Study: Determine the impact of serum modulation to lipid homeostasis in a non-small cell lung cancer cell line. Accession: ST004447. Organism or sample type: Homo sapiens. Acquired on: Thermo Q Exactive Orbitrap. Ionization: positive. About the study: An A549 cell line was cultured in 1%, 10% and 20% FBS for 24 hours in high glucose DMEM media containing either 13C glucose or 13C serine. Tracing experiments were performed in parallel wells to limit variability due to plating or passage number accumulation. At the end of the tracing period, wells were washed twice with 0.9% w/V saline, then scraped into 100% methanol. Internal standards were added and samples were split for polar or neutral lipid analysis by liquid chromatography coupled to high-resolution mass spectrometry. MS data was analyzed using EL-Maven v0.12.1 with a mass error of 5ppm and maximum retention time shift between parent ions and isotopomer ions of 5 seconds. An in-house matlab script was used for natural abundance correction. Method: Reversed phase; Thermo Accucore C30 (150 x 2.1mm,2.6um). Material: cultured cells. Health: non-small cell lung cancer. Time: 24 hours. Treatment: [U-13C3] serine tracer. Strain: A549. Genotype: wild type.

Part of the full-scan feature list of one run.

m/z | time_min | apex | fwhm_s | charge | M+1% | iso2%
241.154 | 2.14 | 1.1e5 | 11 | - | - | -
217.104 | 2.15 | 3.0e5 | 21 | - | - | -
242.099 | 2.15 | 2.4e5 | 19 | - | - | -
323.110 | 2.15 | 1.5e5 | 16 | - | - | -
293.099 | 2.15 | 1.3e5 | 15 | - | - | -
296.118 | 2.15 | 1.2e5 | 16 | - | - | -
220.118 | 2.16 | 4.2e5 | 23 | - | - | -
265.111 | 2.16 | 1.6e5 | 27 | - | - | -
247.173 | 2.16 | 1.5e5 | 25 | - | - | -
261.011 | 2.16 | 1.2e5 | 16 | - | - | -
428.227 | 2.16 | 1.2e5 | 17 | - | - | -
239.148 | 2.16 | 1.0e5 | 9 | - | - | -
264.180 | 2.16 | 9.1e4 | 8 | - | - | -
281.106 | 2.17 | 1.8e5 | 19 | - | - | -
251.089 | 2.17 | 1.1e5 | 13 | - | - | -
283.115 | 2.18 | 5.2e5 | 18 | - | - | -
311.110 | 2.18 | 2.6e5 | 18 | - | - | -
377.157 | 2.18 | 2.5e5 | 19 | - | - | -
269.099 | 2.18 | 2.4e5 | 18 | - | - | -
363.141 | 2.18 | 2.0e5 | 19 | - | - | -
253.141 | 2.18 | 2.0e5 | 22 | - | - | -
367.136 | 2.18 | 1.9e5 | 19 | - | - | -
349.125 | 2.18 | 1.3e5 | 12 | - | - | -
426.218 | 2.18 | 1.1e5 | 4 | - | - | -
343.136 | 2.18 | 1.1e5 | 14 | - | - | -
272.149 | 2.19 | 6.1e5 | 23 | - | - | -
205.068 | 2.19 | 3.4e5 | 21 | - | - | -
332.170 | 2.19 | 3.3e5 | 25 | - | - | -
381.152 | 2.19 | 2.6e5 | 19 | - | - | -
285.130 | 2.19 | 2.3e5 | 19 | - | - | -
239.127 | 2.19 | 2.1e5 | 4 | - | - | -
234.133 | 2.19 | 1.7e5 | 28 | - | - | -
432.222 | 2.19 | 1.7e5 | 29 | - | - | -
288.144 | 2.19 | 1.6e5 | 26 | - | - | -
344.170 | 2.19 | 1.6e5 | 26 | - | - | -
219.142 | 2.19 | 1.6e5 | 18 | - | - | -
301.140 | 2.19 | 1.2e5 | 24 | - | - | -
379.136 | 2.19 | 1.2e5 | 12 | - | - | -
418.206 | 2.19 | 1.2e5 | 15 | - | - | -
265.142 | 2.19 | 1.2e5 | 11 | - | - | -
267.145 | 2.19 | 1.0e5 | 14 | - | - | -
297.094 | 2.19 | 9.7e4 | 9 | - | - | -
309.130 | 2.20 | 7.6e5 | 20 | 1 | 15 | -
279.120 | 2.20 | 7.6e5 | 19 | - | - | -
351.141 | 2.20 | 4.1e5 | 19 | - | - | -
253.104 | 2.20 | 4.1e5 | 20 | - | - | -
265.104 | 2.20 | 3.7e5 | 18 | - | - | -
291.120 | 2.20 | 2.9e5 | 18 | - | - | -
307.115 | 2.20 | 2.7e5 | 19 | - | - | -
276.144 | 2.20 | 2.5e5 | 20 | - | - | -
369.151 | 2.20 | 2.5e5 | 19 | - | - | -
372.201 | 2.20 | 2.5e5 | 23 | - | - | -
358.186 | 2.20 | 2.3e5 | 25 | - | - | -
239.089 | 2.20 | 2.1e5 | 19 | - | - | -
382.191 | 2.20 | 1.7e5 | 22 | - | - | -
355.136 | 2.20 | 1.6e5 | 20 | - | - | -
591.224 | 2.20 | 1.5e5 | 38 | - | - | -
225.112 | 2.20 | 1.4e5 | 28 | - | - | -
469.204 | 2.20 | 1.3e5 | 12 | - | - | -
411.162 | 2.20 | 1.3e5 | 15 | - | - | -
340.144 | 2.20 | 1.2e5 | 16 | - | - | -
353.120 | 2.20 | 1.2e5 | 11 | - | - | -
486.269 | 2.20 | 1.1e5 | 11 | - | - | -
444.222 | 2.20 | 1.1e5 | 13 | - | - | -
348.165 | 2.20 | 1.0e5 | 9 | - | - | -
297.130 | 2.21 | 6.7e5 | 19 | - | - | -
267.120 | 2.21 | 6.5e5 | 20 | - | - | -
388.232 | 2.21 | 5.1e5 | 31 | - | - | -
321.130 | 2.21 | 4.5e5 | 18 | - | - | -
269.136 | 2.21 | 4.3e5 | 18 | - | - | -
327.141 | 2.21 | 4.0e5 | 21 | - | - | -
260.149 | 2.21 | 3.6e5 | 26 | - | - | -
393.188 | 2.21 | 3.4e5 | 21 | - | - | -
329.156 | 2.21 | 2.6e5 | 23 | - | - | -
255.122 | 2.21 | 2.4e5 | 23 | - | - | -
443.225 | 2.21 | 2.3e5 | 22 | - | - | -
315.180 | 2.21 | 2.3e5 | 26 | - | - | -
407.167 | 2.21 | 2.1e5 | 22 | - | - | -
388.196 | 2.21 | 1.9e5 | 26 | - | - | -
435.199 | 2.21 | 1.9e5 | 20 | - | - | -
237.109 | 2.21 | 1.8e5 | 20 | - | - | -
391.172 | 2.21 | 1.8e5 | 22 | - | - | -
306.154 | 2.21 | 1.7e5 | 27 | - | - | -
368.176 | 2.21 | 1.6e5 | 20 | - | - | -
223.094 | 2.21 | 1.6e5 | 13 | - | - | -
335.189 | 2.21 | 1.6e5 | 26 | - | - | -
371.167 | 2.21 | 1.5e5 | 16 | - | - | -
299.110 | 2.21 | 1.5e5 | 18 | - | - | -
261.130 | 2.21 | 1.4e5 | 13 | - | - | -
509.235 | 2.21 | 1.4e5 | 17 | - | - | -
338.165 | 2.21 | 1.2e5 | 16 | - | - | -
501.267 | 2.21 | 1.1e5 | 16 | - | - | -
433.183 | 2.21 | 1.1e5 | 9 | - | - | -
473.235 | 2.21 | 9.8e4 | 8 | - | - | -
295.151 | 2.22 | 6.6e5 | 20 | - | - | -
311.089 | 2.22 | 6.1e5 | 23 | - | - | -
411.198 | 2.22 | 5.2e5 | 22 | - | - | -
439.230 | 2.22 | 4.8e5 | 25 | - | - | -
360.201 | 2.22 | 4.8e5 | 28 | - | - | -
365.157 | 2.22 | 4.7e5 | 21 | - | - | -
292.175 | 2.22 | 4.6e5 | 27 | - | - | -
307.151 | 2.22 | 4.1e5 | 18 | - | - | -
248.149 | 2.22 | 4.1e5 | 27 | - | - | -
437.214 | 2.22 | 3.6e5 | 22 | - | - | -
363.177 | 2.22 | 3.4e5 | 21 | - | - | -
401.214 | 2.22 | 2.1e5 | 23 | - | - | -
451.193 | 2.22 | 1.8e5 | 22 | - | - | -
213.112 | 2.22 | 1.7e5 | 28 | - | - | -
264.144 | 2.22 | 1.6e5 | 23 | - | - | -
318.154 | 2.22 | 1.5e5 | 26 | - | - | -
323.089 | 2.22 | 1.4e5 | 18 | - | - | -
313.125 | 2.22 | 1.2e5 | 13 | - | - | -
229.107 | 2.22 | 1.2e5 | 17 | - | - | -
400.202 | 2.22 | 1.1e5 | 8 | - | - | -
419.167 | 2.22 | 1.0e5 | 11 | - | - | -
359.206 | 2.22 | 9.0e4 | 4 | - | - | -
296.066 | 2.23 | 7.1e5 | 21 | - | - | -
281.135 | 2.23 | 4.7e5 | 19 | - | - | -
453.209 | 2.23 | 3.2e5 | 22 | - | - | -
285.109 | 2.23 | 1.6e5 | 26 | - | - | -
319.151 | 2.23 | 1.6e5 | 13 | - | - | -
449.214 | 2.23 | 1.4e5 | 17 | - | - | -
319.115 | 2.23 | 1.1e5 | 12 | - | - | -
472.253 | 2.23 | 9.9e4 | 24 | - | - | -
348.201 | 2.24 | 7.1e5 | 28 | - | - | -
374.217 | 2.24 | 6.0e5 | 28 | - | - | -
379.172 | 2.24 | 5.0e5 | 19 | - | - | -
335.146 | 2.24 | 3.8e5 | 20 | - | - | -
251.125 | 2.24 | 3.0e5 | 18 | - | - | -
469.240 | 2.24 | 2.4e5 | 23 | - | - | -
499.251 | 2.24 | 2.3e5 | 23 | - | - | -
439.193 | 2.24 | 2.3e5 | 20 | - | - | -
402.212 | 2.24 | 2.3e5 | 25 | - | - | -
243.122 | 2.24 | 2.1e5 | 23 | - | - | -
446.238 | 2.24 | 2.0e5 | 29 | - | - | -
413.178 | 2.24 | 1.7e5 | 20 | - | - | -
347.146 | 2.24 | 1.5e5 | 13 | - | - | -
326.165 | 2.24 | 1.4e5 | 19 | - | - | -
483.220 | 2.24 | 1.4e5 | 17 | - | - | -
354.160 | 2.24 | 1.4e5 | 13 | - | - | -
210.050 | 2.24 | 1.3e5 | 13 | - | - | -
312.149 | 2.24 | 1.2e5 | 12 | - | - | -
476.248 | 2.24 | 1.2e5 | 16 | - | - | -
523.251 | 2.24 | 1.0e5 | 9 | - | - | -
302.196 | 2.25 | 7.5e5 | 29 | - | - | -
332.206 | 2.25 | 7.2e5 | 31 | - | - | -
397.183 | 2.25 | 7.1e5 | 21 | 1 | 16 | -
351.177 | 2.25 | 6.1e5 | 22 | - | - | -
262.164 | 2.25 | 5.5e5 | 28 | - | - | -
455.225 | 2.25 | 4.6e5 | 21 | - | - | -
404.227 | 2.25 | 4.6e5 | 29 | - | - | -
276.180 | 2.25 | 4.4e5 | 28 | - | - | -
441.209 | 2.25 | 4.2e5 | 23 | - | - | -
343.172 | 2.25 | 4.2e5 | 22 | - | - | -
346.186 | 2.25 | 3.9e5 | 26 | - | - | -
300.180 | 2.25 | 3.4e5 | 24 | - | - | -
395.167 | 2.25 | 3.3e5 | 20 | - | - | -
349.162 | 2.25 | 3.3e5 | 21 | - | - | -
457.240 | 2.25 | 3.1e5 | 22 | - | - | -
376.196 | 2.25 | 2.9e5 | 28 | - | - | -
227.128 | 2.25 | 2.7e5 | 26 | - | - | -
278.159 | 2.25 | 2.3e5 | 24 | - | - | -
244.154 | 2.25 | 2.2e5 | 26 | - | - | -
420.222 | 2.25 | 2.2e5 | 34 | - | - | -
267.159 | 2.25 | 2.1e5 | 8 | - | - | -
408.222 | 2.25 | 2.0e5 | 36 | - | - | -
421.183 | 2.25 | 2.0e5 | 22 | - | - | -
215.125 | 2.25 | 1.8e5 | 20 | - | - | -
393.151 | 2.25 | 1.7e5 | 20 | - | - | -
374.180 | 2.25 | 1.5e5 | 23 | - | - | -
229.143 | 2.25 | 1.5e5 | 32 | - | - | -
393.131 | 2.25 | 1.5e5 | 21 | - | - | -
437.178 | 2.25 | 1.4e5 | 16 | - | - | -
493.240 | 2.25 | 1.4e5 | 22 | - | - | -
471.220 | 2.25 | 1.3e5 | 13 | - | - | -
384.207 | 2.25 | 1.2e5 | 11 | - | - | -
466.264 | 2.25 | 1.2e5 | 40 | - | - | -
327.084 | 2.25 | 1.1e5 | 10 | - | - | -
429.209 | 2.25 | 1.0e5 | 10 | - | - | -
409.183 | 2.26 | 4.4e5 | 20 | - | - | -
277.104 | 2.26 | 3.4e5 | 18 | - | - | -
337.125 | 2.26 | 3.2e5 | 19 | - | - | -
299.146 | 2.26 | 3.2e5 | 18 | - | - | -
286.164 | 2.26 | 3.0e5 | 24 | - | - | -
441.245 | 2.26 | 2.9e5 | 26 | - | - | -
256.154 | 2.26 | 1.8e5 | 26 | - | - | -
457.204 | 2.26 | 1.6e5 | 22 | - | - | -
255.120 | 2.26 | 1.6e5 | 16 | - | - | -
289.164 | 2.26 | 1.4e5 | 29 | - | - | -
535.215 | 2.26 | 1.3e5 | 13 | - | - | -
555.277 | 2.26 | 1.3e5 | 20 | - | - | -
361.162 | 2.26 | 1.3e5 | 17 | - | - | -
231.122 | 2.26 | 1.2e5 | 22 | - | - | -
495.219 | 2.26 | 1.1e5 | 15 | - | - | -
369.188 | 2.27 | 7.1e5 | 24 | - | - | -
316.175 | 2.27 | 5.6e5 | 26 | - | - | -
339.178 | 2.27 | 5.3e5 | 21 | - | - | -
288.180 | 2.27 | 5.1e5 | 27 | - | - | -
353.193 | 2.27 | 3.9e5 | 25 | - | - | -
427.230 | 2.27 | 3.2e5 | 25 | - | - | -
